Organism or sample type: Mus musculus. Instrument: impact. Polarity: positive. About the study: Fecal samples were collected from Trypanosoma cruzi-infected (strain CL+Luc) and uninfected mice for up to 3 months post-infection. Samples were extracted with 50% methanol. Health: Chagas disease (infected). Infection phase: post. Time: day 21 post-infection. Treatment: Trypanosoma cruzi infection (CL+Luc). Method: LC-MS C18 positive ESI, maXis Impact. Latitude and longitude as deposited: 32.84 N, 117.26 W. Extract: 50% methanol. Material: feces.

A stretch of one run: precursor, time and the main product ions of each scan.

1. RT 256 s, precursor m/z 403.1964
95.090(1)
107.087(1)
116.075(1)
131.091(1)
151.080(1)
159.084(1)
187.151(1)
213.167(1)
243.147(1)
273.133(3)
273.169(10)
274.173(1)
331.102(2)
331.176(100)
332.179(16)
333.179(3)
333.225(1)
345.191(11)
346.194(3)
351.235(1)
369.248(1)
403.196(89)

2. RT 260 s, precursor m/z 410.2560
85.033(34)
123.047(47)
133.104(11)
145.105(14)
147.047(30)
149.064(19)
159.121(14)
163.080(13)
173.135(11)
177.059(36)
221.155(21)
249.152(55)
327.053(12)
349.238(15)
351.186(13)
353.248(12)
369.067(88)
370.071(15)
387.076(100)
388.079(17)
393.226(20)
410.257(59)

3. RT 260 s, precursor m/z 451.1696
107.090(9)
110.075(35)
147.119(12)
156.082(20)
159.120(9)
247.091(12)
287.123(9)
324.149(10)
325.155(8)
351.189(27)
369.067(54)
369.198(23)
370.073(15)
375.203(13)
376.204(59)
377.208(17)
387.078(100)
388.082(12)
389.281(9)
435.288(18)
448.226(65)
449.225(37)

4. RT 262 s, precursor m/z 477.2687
85.033(1)
120.084(1)
126.026(1)
147.119(1)
225.163(1)
229.079(2)
247.088(3)
271.126(2)
273.102(2)
287.122(1)
333.178(1)
351.187(8)
352.190(2)
369.196(6)
387.207(2)
405.248(75)
406.251(18)
407.255(2)
419.259(1)
433.161(2)
451.171(2)
477.269(100)

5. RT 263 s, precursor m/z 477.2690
110.076(1)
126.025(1)
147.120(2)
162.117(1)
180.106(1)
247.090(4)
287.117(1)
333.174(2)
347.203(1)
351.187(6)
352.197(2)
369.197(6)
387.207(2)
405.248(75)
406.254(15)
407.250(2)
419.264(2)
433.161(2)
451.169(2)
452.169(1)
475.262(2)
477.269(100)

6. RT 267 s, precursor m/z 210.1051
89.042(8)
105.044(12)
112.995(17)
114.047(12)
115.012(29)
117.038(13)
125.058(28)
131.004(18)
133.022(41)
134.065(26)
138.969(8)
145.032(16)
145.073(17)
149.017(9)
149.063(15)
151.032(38)
154.079(100)
173.053(18)
174.094(38)
174.988(27)
189.047(9)
191.063(32)

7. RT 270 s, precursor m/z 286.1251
79.060(13)
85.034(77)
91.060(13)
105.074(19)
109.104(11)
119.089(25)
121.106(12)
131.091(11)
133.105(11)
144.107(18)
145.104(29)
157.105(14)
159.121(18)
162.117(66)
163.972(42)
181.983(100)
193.044(14)
199.993(90)
205.093(11)
217.081(13)
218.005(26)
232.124(12)

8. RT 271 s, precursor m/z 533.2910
85.033(13)
119.090(4)
126.026(27)
131.090(5)
135.084(5)
142.943(4)
144.106(10)
145.106(6)
149.101(5)
162.116(6)
163.115(5)
211.151(7)
229.161(9)
247.173(25)
372.185(7)
407.296(12)
408.277(67)
409.280(17)
447.245(4)
531.293(5)
531.325(6)
533.291(100)

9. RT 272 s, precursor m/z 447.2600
109.105(1)
110.076(2)
124.079(1)
137.063(1)
140.111(1)
145.104(1)
147.121(1)
159.121(2)
253.198(1)
271.209(1)
287.162(1)
317.197(2)
351.186(2)
369.200(1)
375.238(100)
376.242(22)
377.243(3)
395.297(1)
432.350(1)
445.259(11)
447.260(90)

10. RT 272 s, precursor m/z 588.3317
86.101(7)
110.076(2)
120.085(9)
167.096(2)
175.121(2)
177.106(2)
195.092(2)
199.112(5)
199.184(13)
200.188(2)
227.106(6)
227.179(5)
343.168(100)
344.174(27)
464.221(2)
465.229(2)
466.237(10)
467.243(6)
468.252(5)
548.357(2)
585.244(3)
586.245(2)

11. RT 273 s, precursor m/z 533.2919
85.033(9)
126.025(28)
142.943(6)
144.106(12)
147.118(9)
148.009(9)
163.114(6)
229.163(7)
247.173(20)
372.187(7)
407.296(11)
408.275(59)
409.278(17)
411.213(7)
447.246(8)
463.247(6)
465.257(9)
483.262(6)
483.359(7)
501.372(9)
531.329(14)
533.293(100)

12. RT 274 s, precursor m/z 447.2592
110.075(2)
119.089(1)
124.080(1)
133.105(1)
134.032(1)
137.064(1)
140.112(1)
145.105(1)
156.080(1)
159.121(2)
253.195(2)
271.209(3)
317.194(2)
351.188(2)
369.195(1)
375.237(100)
376.241(20)
377.242(3)
389.254(2)
432.350(2)
445.259(12)
447.259(90)

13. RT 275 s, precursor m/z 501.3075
86.101(6)
98.101(25)
116.075(16)
126.026(6)
132.084(11)
134.100(14)
145.104(5)
159.119(4)
199.153(5)
208.068(5)
217.174(55)
218.176(9)
229.157(11)
245.168(100)
246.172(17)
273.163(52)
274.167(9)
337.255(6)
345.145(10)
363.157(5)
462.272(7)
463.273(7)

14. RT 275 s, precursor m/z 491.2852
120.087(1)
149.101(1)
163.114(1)
173.135(1)
247.092(2)
330.213(1)
333.179(1)
349.172(2)
351.186(7)
352.190(1)
361.224(1)
367.179(1)
369.196(8)
370.201(2)
387.206(2)
419.264(75)
420.267(18)
421.269(3)
465.252(1)
489.254(2)
489.318(7)
491.285(100)

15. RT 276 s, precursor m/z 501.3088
86.101(9)
98.100(25)
116.075(17)
126.025(6)
132.085(14)
134.101(12)
147.122(6)
208.070(6)
211.148(5)
217.174(53)
218.176(10)
229.160(6)
245.168(100)
246.171(19)
273.162(46)
274.166(14)
319.239(5)
337.254(8)
338.256(5)
345.150(5)
462.267(6)
498.313(5)

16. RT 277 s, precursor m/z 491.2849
149.100(1)
159.120(1)
247.089(1)
351.186(3)
352.192(1)
353.250(1)
361.222(2)
367.133(2)
368.134(1)
369.198(4)
370.202(1)
419.264(81)
420.267(17)
421.269(2)
433.278(1)
447.254(1)
448.282(1)
463.241(1)
465.255(1)
489.253(1)
489.317(3)
491.284(100)

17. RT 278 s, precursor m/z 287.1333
85.032(60)
105.074(4)
107.089(5)
133.104(6)
144.105(14)
145.106(5)
159.120(5)
162.116(47)
163.121(5)
163.973(41)
181.983(93)
193.044(4)
199.994(100)
201.988(6)
217.078(5)
218.004(29)
231.092(4)
232.128(5)
240.997(5)
241.076(5)
254.003(14)
275.137(5)

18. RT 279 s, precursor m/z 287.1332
85.033(65)
95.091(8)
105.074(7)
107.091(6)
129.075(5)
144.107(15)
145.102(9)
149.058(6)
159.121(12)
162.117(62)
163.972(37)
175.075(6)
181.983(72)
183.980(6)
199.993(100)
203.108(5)
217.077(7)
218.003(26)
223.118(6)
224.131(6)
235.994(8)
278.043(5)

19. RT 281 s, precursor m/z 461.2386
95.090(5)
107.090(5)
119.088(5)
137.064(5)
144.107(8)
145.107(5)
147.119(6)
159.120(5)
228.049(5)
309.115(4)
331.212(13)
353.197(5)
365.652(5)
389.215(94)
390.220(20)
403.221(6)
426.203(7)
444.210(24)
445.227(6)
459.239(10)
459.285(5)
461.239(100)

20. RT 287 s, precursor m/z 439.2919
85.033(13)
103.080(21)
117.096(5)
121.106(5)
123.048(45)
131.074(100)
132.077(8)
135.120(5)
137.063(10)
144.106(7)
159.121(5)
161.137(6)
163.079(6)
249.188(16)
277.183(28)
278.185(7)
295.199(5)
355.266(5)
379.218(10)
419.245(7)
437.250(6)
439.288(16)

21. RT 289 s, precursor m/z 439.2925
59.055(4)
85.033(39)
103.080(20)
117.096(4)
123.048(69)
124.050(4)
131.074(100)
132.078(6)
137.063(8)
144.106(9)
149.064(5)
163.080(9)
175.135(4)
225.170(6)
249.188(19)
277.183(56)
278.184(12)
295.191(4)
369.246(6)
379.216(16)
387.259(4)
439.293(20)

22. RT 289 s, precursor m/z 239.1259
105.045(7)
112.995(9)
114.048(13)
115.012(14)
116.053(6)
125.058(21)
131.006(12)
133.021(24)
133.057(9)
134.064(28)
145.072(15)
149.016(8)
151.031(32)
154.079(92)
160.062(6)
169.041(12)
173.051(12)
174.095(100)
191.062(36)
203.116(42)
207.056(9)
209.074(25)

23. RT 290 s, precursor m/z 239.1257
105.042(11)
112.996(6)
114.047(10)
115.010(14)
125.058(23)
131.005(7)
133.022(31)
133.056(10)
134.064(39)
145.074(13)
149.017(7)
151.031(32)
153.071(8)
154.079(100)
169.040(7)
173.051(8)
174.096(65)
183.100(8)
189.047(8)
191.063(19)
203.115(41)
209.075(22)

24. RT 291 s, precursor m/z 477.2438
121.105(7)
157.107(5)
159.121(6)
184.080(5)
199.152(6)
249.104(9)
289.139(6)
307.144(13)
331.211(38)
332.215(8)
341.288(16)
347.180(16)
348.181(6)
351.189(5)
353.246(5)
369.200(10)
403.234(90)
404.235(19)
405.219(29)
474.338(8)
475.253(82)
477.243(100)

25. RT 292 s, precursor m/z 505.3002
147.120(1)
149.100(1)
159.121(1)
173.133(1)
317.150(1)
355.265(8)
356.268(3)
373.277(2)
374.283(1)
375.239(2)
411.251(1)
427.199(1)
433.279(63)
434.283(14)
435.282(2)
445.211(1)
463.233(1)
465.252(1)
481.246(1)
503.295(2)
503.332(2)
505.300(100)

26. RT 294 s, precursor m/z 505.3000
147.122(1)
187.151(1)
353.248(1)
355.267(5)
356.270(2)
373.276(2)
375.233(1)
407.176(1)
409.178(1)
411.254(1)
427.197(1)
433.280(60)
434.283(15)
435.284(2)
445.199(1)
447.293(2)
456.176(1)
481.247(1)
483.260(1)
503.230(1)
503.303(2)
505.300(100)

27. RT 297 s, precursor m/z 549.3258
137.064(1)
159.121(1)
355.266(2)
381.317(5)
382.319(1)
399.331(2)
411.291(1)
417.334(1)
429.298(1)
430.304(2)
445.202(1)
455.317(4)
473.326(2)
477.306(32)
478.311(9)
479.311(2)
491.318(1)
546.319(1)
546.345(1)
547.325(4)
547.362(9)
549.326(100)

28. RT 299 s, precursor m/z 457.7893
85.031(3)
109.106(3)
131.074(4)
133.107(3)
145.103(2)
149.101(13)
159.120(4)
161.136(3)
189.130(3)
245.156(2)
331.212(3)
345.191(2)
355.265(9)
356.266(4)
387.240(3)
389.253(100)
390.254(9)
429.231(3)
431.268(4)
445.217(3)
447.246(5)
449.278(2)

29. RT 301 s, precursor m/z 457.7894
85.033(3)
107.090(3)
109.105(3)
131.074(4)
133.105(3)
135.122(4)
145.104(3)
147.122(4)
149.101(10)
159.121(6)
161.134(3)
173.136(3)
189.131(4)
355.265(10)
373.276(3)
387.239(4)
389.254(100)
390.257(10)
429.234(3)
431.265(7)
445.203(4)
447.243(10)

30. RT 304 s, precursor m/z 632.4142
159.120(14)
161.136(8)
335.240(10)
337.254(14)
353.250(21)
355.266(100)
356.269(25)
371.261(13)
373.276(40)
374.279(7)
429.232(11)
445.227(31)
447.242(23)
448.250(9)
463.239(26)
464.243(8)
465.254(38)
466.257(11)
481.249(49)
482.252(15)
483.262(8)
632.415(14)

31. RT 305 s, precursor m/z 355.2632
119.089(32)
131.089(33)
133.105(42)
143.090(79)
145.105(100)
147.122(39)
157.105(64)
159.121(72)
161.135(36)
171.119(36)
183.121(54)
185.136(71)
197.135(33)
199.152(44)
209.135(42)
225.166(51)
227.148(33)
235.151(66)
245.157(63)
253.160(33)
297.189(35)
355.258(94)

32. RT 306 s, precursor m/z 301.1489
85.033(59)
86.034(6)
103.043(6)
105.071(6)
107.089(13)
133.104(8)
144.106(29)
155.090(5)
162.117(50)
163.971(29)
181.984(76)
182.990(7)
199.994(100)
201.991(5)
203.983(5)
215.123(7)
218.005(41)
229.139(6)
232.123(6)
243.150(12)
283.163(6)
292.053(6)

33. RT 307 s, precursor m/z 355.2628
119.089(35)
131.089(25)
133.106(25)
143.089(57)
145.105(74)
147.121(34)
157.105(57)
159.121(64)
161.137(27)
171.120(32)
173.135(29)
183.121(39)
185.137(40)
197.136(27)
199.152(36)
209.136(33)
210.141(24)
225.166(30)
235.153(27)
245.157(45)
353.248(32)
355.260(100)

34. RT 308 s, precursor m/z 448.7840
95.089(5)
133.104(5)
135.121(6)
145.105(7)
147.121(6)
159.121(14)
161.137(8)
195.141(5)
253.198(6)
271.209(7)
337.256(6)
355.266(31)
356.269(9)
373.274(6)
410.260(6)
411.223(7)
427.217(5)
429.233(28)
430.235(9)
445.229(20)
446.237(6)
447.245(100)

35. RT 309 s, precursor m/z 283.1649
95.090(12)
105.074(11)
107.090(9)
119.090(11)
133.105(9)
145.105(11)
159.120(18)
161.136(12)
187.108(10)
190.097(10)
191.109(8)
196.096(12)
197.110(13)
200.117(14)
203.105(8)
206.118(31)
215.123(73)
223.121(12)
224.128(100)
233.133(30)
269.110(14)
271.124(11)

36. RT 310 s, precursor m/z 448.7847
107.090(5)
119.090(5)
121.105(5)
133.104(6)
135.121(7)
145.106(6)
147.121(7)
159.121(15)
161.136(9)
173.137(5)
195.140(5)
271.210(5)
337.255(6)
355.267(37)
356.270(10)
373.275(7)
411.222(10)
429.233(31)
430.237(8)
445.229(9)
446.276(6)
447.244(100)

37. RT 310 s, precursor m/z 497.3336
103.080(24)
117.095(6)
131.074(100)
132.077(11)
149.099(16)
159.120(5)
161.136(6)
189.127(7)
262.146(6)
355.270(8)
379.182(8)
397.192(6)
429.233(9)
447.245(15)
448.251(8)
456.781(8)
464.284(8)
465.253(19)
466.260(9)
466.320(21)
467.316(8)
483.266(6)

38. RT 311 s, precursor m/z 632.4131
159.121(8)
337.255(11)
353.248(6)
355.265(72)
356.270(22)
371.259(6)
373.276(23)
374.279(7)
391.288(7)
410.262(5)
419.267(6)
429.233(13)
445.229(7)
446.281(7)
447.243(43)
448.246(13)
463.239(8)
465.254(31)
466.256(7)
483.264(10)
614.905(5)
632.414(100)

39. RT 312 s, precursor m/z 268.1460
105.074(13)
114.048(8)
119.090(8)
125.059(10)
131.005(11)
133.019(20)
134.063(29)
145.105(8)
149.016(10)
151.032(13)
153.071(11)
154.079(57)
159.123(8)
160.061(10)
174.095(100)
183.097(11)
191.062(23)
193.039(8)
203.116(54)
209.072(20)
232.136(9)
249.103(15)

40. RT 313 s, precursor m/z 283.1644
95.090(18)
105.074(17)
107.089(12)
119.089(14)
131.089(11)
133.105(13)
145.105(15)
147.121(14)
159.121(24)
161.136(10)
181.093(13)
187.107(10)
196.101(13)
197.112(11)
200.117(14)
203.105(12)
206.118(43)
215.123(75)
224.128(100)
233.134(39)
242.139(10)
269.108(10)

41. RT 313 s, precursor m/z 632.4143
159.120(11)
161.137(9)
337.255(12)
353.250(16)
355.266(100)
356.269(27)
371.259(13)
373.277(35)
391.288(11)
429.231(15)
445.227(17)
447.242(52)
448.246(14)
463.239(22)
464.245(10)
465.255(49)
466.257(10)
483.265(19)
536.236(24)
629.352(22)
630.358(9)
632.415(85)

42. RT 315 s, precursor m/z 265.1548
95.089(17)
105.074(19)
119.090(15)
133.105(17)
145.105(20)
147.121(16)
159.121(19)
169.072(13)
170.083(17)
176.083(13)
185.053(14)
190.097(13)
196.097(24)
200.118(25)
205.109(17)
206.117(43)
214.117(21)
215.123(86)
223.123(29)
224.128(100)
232.126(24)
233.133(32)

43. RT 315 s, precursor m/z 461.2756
85.033(10)
123.048(10)
144.105(3)
147.118(4)
149.099(5)
156.140(4)
269.226(4)
277.217(4)
305.215(9)
335.192(13)
336.197(4)
337.179(3)
337.226(5)
353.199(12)
354.207(3)
355.265(4)
389.254(92)
390.257(22)
447.248(3)
458.350(4)
459.272(4)
461.275(100)

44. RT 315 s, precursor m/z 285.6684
95.090(10)
105.075(7)
107.089(7)
131.090(9)
133.105(7)
145.105(11)
159.121(14)
161.138(8)
183.090(7)
187.109(8)
191.110(6)
196.101(14)
197.114(12)
200.118(13)
206.118(37)
215.123(67)
223.121(9)
224.128(100)
233.134(36)
242.142(6)
269.109(11)
271.126(7)

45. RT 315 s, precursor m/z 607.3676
166.092(1)
180.109(1)
277.221(1)
289.162(1)
301.160(1)
465.254(1)
467.251(1)
468.216(1)
471.272(1)
485.259(4)
489.298(1)
535.346(18)
536.351(5)
537.351(1)
549.363(1)
550.373(1)
569.240(1)
587.262(1)
604.308(1)
604.348(1)
605.346(2)
607.368(100)

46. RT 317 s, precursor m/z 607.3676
148.009(1)
197.085(1)
277.219(1)
289.155(1)
299.142(1)
301.153(1)
355.263(1)
447.240(1)
467.246(2)
485.259(5)
486.259(2)
487.273(2)
535.347(13)
536.354(3)
549.359(2)
565.214(1)
567.228(1)
569.245(2)
583.229(1)
605.340(2)
605.367(3)
607.367(100)

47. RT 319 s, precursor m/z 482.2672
86.101(4)
120.084(3)
158.100(9)
160.114(2)
169.138(4)
176.111(26)
177.112(5)
188.146(9)
241.156(3)
245.167(6)
279.172(3)
289.194(22)
290.198(4)
317.182(20)
318.184(3)
333.177(3)
335.192(100)
336.195(20)
337.197(4)
353.202(88)
354.206(13)
355.209(3)

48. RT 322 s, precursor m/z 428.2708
107.089(3)
133.106(3)
145.105(7)
147.121(8)
159.121(8)
161.136(5)
185.136(3)
199.151(6)
213.168(8)
227.183(5)
245.157(7)
247.172(6)
261.187(5)
337.257(5)
355.266(100)
356.270(28)
357.272(3)
373.277(10)
374.278(4)
393.213(4)
411.223(14)
412.227(4)

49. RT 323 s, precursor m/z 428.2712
107.089(3)
133.105(3)
145.105(5)
147.120(7)
159.121(7)
161.137(5)
173.136(3)
199.152(5)
213.168(7)
227.183(5)
245.157(7)
247.172(5)
259.173(3)
261.187(3)
337.256(5)
355.266(100)
356.269(27)
357.272(4)
373.276(8)
393.212(4)
411.223(16)
412.225(5)

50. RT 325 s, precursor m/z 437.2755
107.089(10)
145.104(8)
147.120(23)
149.100(10)
157.106(10)
161.136(10)
204.178(18)
267.209(23)
268.210(10)
276.198(17)
317.183(13)
335.192(68)
336.197(11)
339.231(9)
353.203(62)
355.266(100)
356.269(24)
407.168(11)
409.186(24)
410.191(11)
427.195(18)
429.238(9)

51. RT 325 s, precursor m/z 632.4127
147.121(2)
159.120(2)
213.168(3)
245.158(4)
299.142(6)
337.253(4)
355.265(100)
356.269(26)
357.273(5)
371.259(2)
373.276(18)
374.280(6)
428.273(3)
429.233(5)
447.244(21)
448.248(7)
463.240(3)
465.254(47)
466.257(15)
467.257(2)
483.264(11)
484.269(3)

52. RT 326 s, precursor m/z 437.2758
107.089(12)
121.105(9)
147.120(12)
149.099(12)
159.120(15)
161.139(11)
189.131(14)
204.178(24)
213.165(17)
267.209(15)
276.200(22)
317.181(33)
335.193(100)
336.195(12)
339.231(9)
353.203(72)
355.267(59)
356.270(21)
407.171(9)
409.184(26)
427.195(11)
434.290(13)

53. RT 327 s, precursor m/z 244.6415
81.075(25)
93.074(18)
95.089(18)
97.972(32)
105.074(35)
107.090(36)
115.983(24)
119.089(17)
131.090(26)
145.104(28)
159.120(22)
169.074(21)
170.082(50)
183.089(25)
193.042(20)
197.106(22)
203.062(31)
203.106(19)
206.119(29)
215.124(25)
224.129(100)
233.133(31)

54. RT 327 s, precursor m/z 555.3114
85.033(23)
103.079(8)
105.073(5)
122.031(5)
130.090(11)
131.074(49)
133.106(5)
144.106(10)
164.041(5)
183.069(7)
189.168(8)
203.183(5)
231.178(5)
274.112(7)
277.092(6)
333.209(18)
334.211(6)
355.265(5)
378.265(5)
394.295(5)
455.316(13)
555.312(100)

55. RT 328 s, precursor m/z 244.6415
81.075(26)
91.059(24)
93.074(25)
97.972(35)
105.074(45)
107.089(41)
115.982(25)
119.090(28)
131.090(25)
145.105(20)
159.120(20)
169.073(33)
170.082(62)
185.052(20)
190.097(20)
197.109(23)
203.064(25)
203.105(28)
206.118(39)
215.123(36)
224.128(100)
233.133(27)

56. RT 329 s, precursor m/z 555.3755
85.033(13)
103.079(28)
117.094(8)
119.090(4)
120.084(7)
130.090(5)
131.074(100)
132.077(8)
144.106(7)
164.042(5)
166.090(11)
183.066(4)
274.114(5)
277.091(10)
333.207(11)
355.264(6)
455.315(36)
456.318(9)
457.327(9)
473.323(5)
553.252(6)
553.301(6)

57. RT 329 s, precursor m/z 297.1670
115.011(9)
123.048(55)
124.052(8)
125.060(10)
133.021(12)
133.055(10)
134.064(18)
145.073(11)
151.032(15)
153.070(27)
154.079(56)
160.060(13)
173.086(9)
174.095(100)
181.084(8)
183.101(11)
191.061(30)
201.101(7)
203.116(79)
209.072(26)
232.137(28)
249.105(19)

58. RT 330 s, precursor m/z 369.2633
105.074(11)
107.089(12)
119.088(13)
131.089(9)
133.104(14)
145.105(21)
147.120(13)
157.104(12)
159.120(23)
161.137(12)
173.136(11)
185.136(17)
199.152(25)
211.152(9)
213.166(24)
227.184(14)
239.182(12)
245.156(10)
247.172(10)
254.206(15)
355.265(100)
369.264(83)

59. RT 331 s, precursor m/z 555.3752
85.032(10)
103.079(26)
117.094(8)
119.091(4)
120.085(6)
130.090(5)
131.074(100)
132.077(8)
133.106(5)
137.064(4)
144.107(9)
166.090(9)
175.137(6)
277.092(25)
333.210(12)
334.212(5)
355.266(5)
455.314(50)
456.318(16)
457.327(14)
473.323(9)
553.327(7)

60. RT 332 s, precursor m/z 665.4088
95.090(1)
121.106(1)
277.223(1)
279.234(1)
295.229(1)
353.228(1)
355.262(3)
356.265(1)
357.281(1)
373.275(1)
381.321(1)
465.256(1)
466.262(1)
569.239(1)
571.268(1)
593.388(13)
594.392(4)
595.392(1)
662.402(1)
663.395(1)
663.431(1)
665.410(100)
